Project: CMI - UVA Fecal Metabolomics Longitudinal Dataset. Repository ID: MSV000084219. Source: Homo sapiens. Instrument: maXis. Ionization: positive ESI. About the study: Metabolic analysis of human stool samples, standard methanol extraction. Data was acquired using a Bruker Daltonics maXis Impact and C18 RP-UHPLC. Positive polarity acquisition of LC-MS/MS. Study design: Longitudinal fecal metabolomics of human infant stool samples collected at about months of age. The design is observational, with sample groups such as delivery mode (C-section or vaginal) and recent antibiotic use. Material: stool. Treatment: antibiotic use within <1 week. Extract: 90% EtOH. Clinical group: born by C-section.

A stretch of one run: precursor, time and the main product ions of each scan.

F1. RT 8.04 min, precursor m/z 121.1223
76.9322 : 53
91.0536 : 100
95.0743 : 79
107.0684 : 81
109.0212 : 60
116.9606 : 53

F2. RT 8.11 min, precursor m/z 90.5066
78.9981 : 35
79.5002 : 100
82.1789 : 81
84.9450 : 73

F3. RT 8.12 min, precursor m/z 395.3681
81.0686 : 38
83.0845 : 24
85.1004 : 10
93.0719 : 10
95.0824 : 10
105.0703 : 12
107.0865 : 6
109.1020 : 8
119.0867 : 13
121.1018 : 11
133.0981 : 19
145.1030 : 20
146.1049 : 9
147.1160 : 18
155.0862 : 7
159.1196 : 29
161.1339 : 11
173.1360 : 11
213.1628 : 9
214.1686 : 8
241.1952 : 9
395.3716 : 100

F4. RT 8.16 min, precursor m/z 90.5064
79.0010 : 24
84.9436 : 12
88.0032 : 100
89.0022 : 19

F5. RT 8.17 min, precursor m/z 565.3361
101.0942 : 9
113.0584 : 10
140.0820 : 9
147.1187 : 9
155.1032 : 9
188.0021 : 9
209.1511 : 9
253.1886 : 9
272.8169 : 10
281.2974 : 29
282.2791 : 89
283.2812 : 23
299.3055 : 15
307.1559 : 10
310.3127 : 67
311.3150 : 20
327.3402 : 29
334.2184 : 14
368.1431 : 9
483.8245 : 10
562.4370 : 9
565.3339 : 100

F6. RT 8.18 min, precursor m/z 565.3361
111.1149 : 17
125.1063 : 8
132.0461 : 9
216.0157 : 10
227.0964 : 8
240.9102 : 8
281.2982 : 10
282.2457 : 10
282.2797 : 40
283.2835 : 27
300.2831 : 8
310.3121 : 49
311.3051 : 10
313.1520 : 8
327.3336 : 11
331.1371 : 8
337.1087 : 12
358.7073 : 8
378.7299 : 8
402.1917 : 8
453.2100 : 9
565.3339 : 100

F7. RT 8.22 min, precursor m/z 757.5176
81.0318 : 4
81.0724 : 5
95.0863 : 3
109.1008 : 3
116.0789 : 4
117.0898 : 3
117.9641 : 4
139.0725 : 4
139.1090 : 3
154.0561 : 4
159.1396 : 3
162.9069 : 4
184.1120 : 3
186.1275 : 5
244.1627 : 4
253.0763 : 3
347.1368 : 3
481.4235 : 4
505.3312 : 9
677.4404 : 6
737.4864 : 4
757.5142 : 100

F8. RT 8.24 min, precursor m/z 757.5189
81.0303 : 4
108.0918 : 5
117.0934 : 5
118.0939 : 3
122.0643 : 3
133.0988 : 3
138.0686 : 3
162.9079 : 2
175.1305 : 5
179.0646 : 3
228.8180 : 3
244.1693 : 3
271.1544 : 4
280.0221 : 2
302.7086 : 3
498.6728 : 3
530.2626 : 3
622.4059 : 3
674.4316 : 3
699.1699 : 5
754.7559 : 3
757.5161 : 100

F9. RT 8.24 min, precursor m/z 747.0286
81.0327 : 23
99.0809 : 67
101.0955 : 19
117.0923 : 100
157.1033 : 48
186.1241 : 80
206.1415 : 21
215.1420 : 19
233.1750 : 23
255.1571 : 22
331.2082 : 31
389.2463 : 31
447.2902 : 48
487.3163 : 23
505.3333 : 64
563.3782 : 62
621.4183 : 42
679.4704 : 25
738.4986 : 24
744.8386 : 45
745.1722 : 45
745.5132 : 20

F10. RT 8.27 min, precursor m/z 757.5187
117.0941 : 3
118.0951 : 3
123.0407 : 2
124.9362 : 3
137.0594 : 3
138.0610 : 2
140.0823 : 2
157.1021 : 2
175.1276 : 4
192.8704 : 2
233.1615 : 4
286.8240 : 2
314.1898 : 2
378.7346 : 3
450.1313 : 2
543.3969 : 2
613.1896 : 4
621.4231 : 3
707.5938 : 3
723.0267 : 3
741.7690 : 3
757.5192 : 100

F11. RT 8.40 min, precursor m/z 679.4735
81.0306 : 59
99.0794 : 29
101.0945 : 21
117.0914 : 73
175.1272 : 21
186.1239 : 72
190.9057 : 22
204.0232 : 20
264.2704 : 36
337.1119 : 27
342.2182 : 28
365.1387 : 100
380.2505 : 31
389.2549 : 32
409.7669 : 23
429.2736 : 30
438.7922 : 37
467.3089 : 43
487.3356 : 27
505.3326 : 51
525.3536 : 26
584.3956 : 22

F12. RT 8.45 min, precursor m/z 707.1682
109.1007 : 4
167.0592 : 6
191.0018 : 7
223.0582 : 5
225.0394 : 7
227.0417 : 5
229.0214 : 4
267.0021 : 6
299.0747 : 5
319.1548 : 5
324.9864 : 4
355.0620 : 5
357.0703 : 4
361.0200 : 5
365.0948 : 5
365.1367 : 18
371.1117 : 6
372.1050 : 9
431.0961 : 8
676.4145 : 4
705.4811 : 4
707.1718 : 100

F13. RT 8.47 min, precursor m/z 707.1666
105.0310 : 7
115.0772 : 8
116.0773 : 10
123.0465 : 9
149.0524 : 7
149.1344 : 7
217.1666 : 7
225.0732 : 7
230.1099 : 8
252.9849 : 7
265.0234 : 12
266.9957 : 10
299.0656 : 11
313.7987 : 8
356.0694 : 8
365.1382 : 8
366.1390 : 11
377.2338 : 7
477.6625 : 7
493.3535 : 7
598.7177 : 8
707.1674 : 100

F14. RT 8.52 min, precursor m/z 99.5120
87.0021 : 6
88.0040 : 53
92.9479 : 7
97.0098 : 100
97.9979 : 11

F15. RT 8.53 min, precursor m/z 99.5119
78.9967 : 14
83.9949 : 8
88.0040 : 18
88.9900 : 9
97.0096 : 100
98.0073 : 16

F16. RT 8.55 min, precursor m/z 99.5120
78.9955 : 9
79.9943 : 15
88.0045 : 52
89.0018 : 2
97.0097 : 100
98.0068 : 24

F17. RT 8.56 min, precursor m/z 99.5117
84.9449 : 9
88.0023 : 35
89.0011 : 25
93.0020 : 12
97.0097 : 100
98.0073 : 14

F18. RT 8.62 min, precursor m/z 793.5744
86.9915 : 10
87.0433 : 32
99.0783 : 80
101.0938 : 16
108.0855 : 100
115.0731 : 11
117.0909 : 71
137.1052 : 62
157.1261 : 11
173.1136 : 12
175.1323 : 96
204.1534 : 22
226.1028 : 11
233.1766 : 33
251.1749 : 12
275.1328 : 12
289.2157 : 11
291.2249 : 14
367.2810 : 11
541.4012 : 11
583.8981 : 11
625.6685 : 12

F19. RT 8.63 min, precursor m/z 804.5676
81.0296 : 45
99.0801 : 59
101.0985 : 22
117.0897 : 84
157.1032 : 62
157.1210 : 33
175.1337 : 30
186.1251 : 71
206.1440 : 27
233.1730 : 34
331.2155 : 30
389.2535 : 64
447.2951 : 100
505.3376 : 69
563.3788 : 86
621.4196 : 55
677.4432 : 27
679.4614 : 61
737.4972 : 51
738.5126 : 30
795.5347 : 28
796.5549 : 23

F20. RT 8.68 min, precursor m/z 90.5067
88.0025 : 100

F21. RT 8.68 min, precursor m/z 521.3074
143.1074 : 9
145.0993 : 8
149.1315 : 7
167.0352 : 11
190.9058 : 7
195.0620 : 7
195.9893 : 8
196.0777 : 7
207.2101 : 11
213.0452 : 7
224.8465 : 7
225.1427 : 8
283.8616 : 8
292.1125 : 7
300.0603 : 8
316.1352 : 7
389.2448 : 7
401.1576 : 7
480.8095 : 7
518.4488 : 7
519.2480 : 9
521.3076 : 100

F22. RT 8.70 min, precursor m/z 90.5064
78.9953 : 65
79.9931 : 69
84.9468 : 96
88.0036 : 94
89.0008 : 100

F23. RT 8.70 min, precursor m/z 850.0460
97.0601 : 6
112.0391 : 6
132.9847 : 6
149.9486 : 5
185.9558 : 6
207.9411 : 5
212.9110 : 7
215.1471 : 6
232.9201 : 5
244.9256 : 6
246.9176 : 5
265.2524 : 8
299.9343 : 8
329.3340 : 6
331.1011 : 6
539.7794 : 6
542.4177 : 5
675.9891 : 22
693.3798 : 7
807.9993 : 100
809.0063 : 6
810.0109 : 11

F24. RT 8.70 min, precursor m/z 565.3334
87.0567 : 8
123.0410 : 7
149.1079 : 8
177.1295 : 7
185.0734 : 7
232.1218 : 11
240.0911 : 7
281.3076 : 11
282.2782 : 28
283.2838 : 24
299.3040 : 20
309.3279 : 10
310.3142 : 17
390.2565 : 9
424.1352 : 9
493.2389 : 9
493.3082 : 12
510.2828 : 10
562.4350 : 10
563.4037 : 14
563.4533 : 7
565.3328 : 100

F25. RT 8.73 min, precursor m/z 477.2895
134.0419 : 41
137.0094 : 60
164.0778 : 60
169.1705 : 29
177.0135 : 60
191.0678 : 32
207.0425 : 29
213.0405 : 49
234.0299 : 44
239.0627 : 32
253.0407 : 41
307.9081 : 45
337.0999 : 36
363.1682 : 59
365.1698 : 100
366.1915 : 46
373.9957 : 31
384.1791 : 42
391.2664 : 33
458.3964 : 48
467.1947 : 29
470.9527 : 38

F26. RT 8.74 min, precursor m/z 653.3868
81.0314 : 5
108.0918 : 9
157.1355 : 5
178.1095 : 5
215.1433 : 5
227.0856 : 8
252.2613 : 7
264.2732 : 8
282.2765 : 6
337.0021 : 5
337.1069 : 73
337.3446 : 5
338.1096 : 19
403.2012 : 5
403.2386 : 5
411.3721 : 11
412.3609 : 5
413.3612 : 5
421.1836 : 5
447.2085 : 6
650.5949 : 7
653.3860 : 100

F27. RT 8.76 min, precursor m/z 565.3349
81.0700 : 7
175.1367 : 8
187.1538 : 8
198.1537 : 9
211.0959 : 8
217.8888 : 7
227.0981 : 7
281.1386 : 7
281.2940 : 8
282.2849 : 14
283.2961 : 9
284.2735 : 7
309.3138 : 11
310.3095 : 22
311.3141 : 8
323.1500 : 10
324.2881 : 7
327.3401 : 7
329.3405 : 9
402.7431 : 12
446.7159 : 8
565.3338 : 100

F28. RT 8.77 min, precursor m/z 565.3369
95.0861 : 7
123.0349 : 5
138.0531 : 6
166.0951 : 6
175.1316 : 7
187.1537 : 7
214.0714 : 7
231.1131 : 6
256.1316 : 8
281.2962 : 15
282.2840 : 23
300.2990 : 6
310.3065 : 26
327.3384 : 10
328.3279 : 5
337.0976 : 7
343.0062 : 5
354.7760 : 5
389.2554 : 7
493.2552 : 6
563.1807 : 7
565.3342 : 100

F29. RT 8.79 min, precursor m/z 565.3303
101.0616 : 6
121.0634 : 6
186.1281 : 10
215.1514 : 8
228.1390 : 5
262.0310 : 9
281.2958 : 6
282.2615 : 5
282.2826 : 15
299.3038 : 13
300.3180 : 7
310.3091 : 15
311.3213 : 7
313.2007 : 5
327.3366 : 7
329.3384 : 5
337.1100 : 15
342.2207 : 7
353.1603 : 5
467.3086 : 7
550.4742 : 7
565.3314 : 100

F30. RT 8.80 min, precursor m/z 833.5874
81.0315 : 38
87.0405 : 26
99.0803 : 50
101.0973 : 36
117.0899 : 100
157.0997 : 31
157.1192 : 36
175.1323 : 42
186.1254 : 93
215.1409 : 40
244.1627 : 30
273.1934 : 25
388.2325 : 28
390.2620 : 33
447.2880 : 38
505.3353 : 39
506.3409 : 33
563.3645 : 44
621.4235 : 59
677.4563 : 32
679.4526 : 33
737.4993 : 27
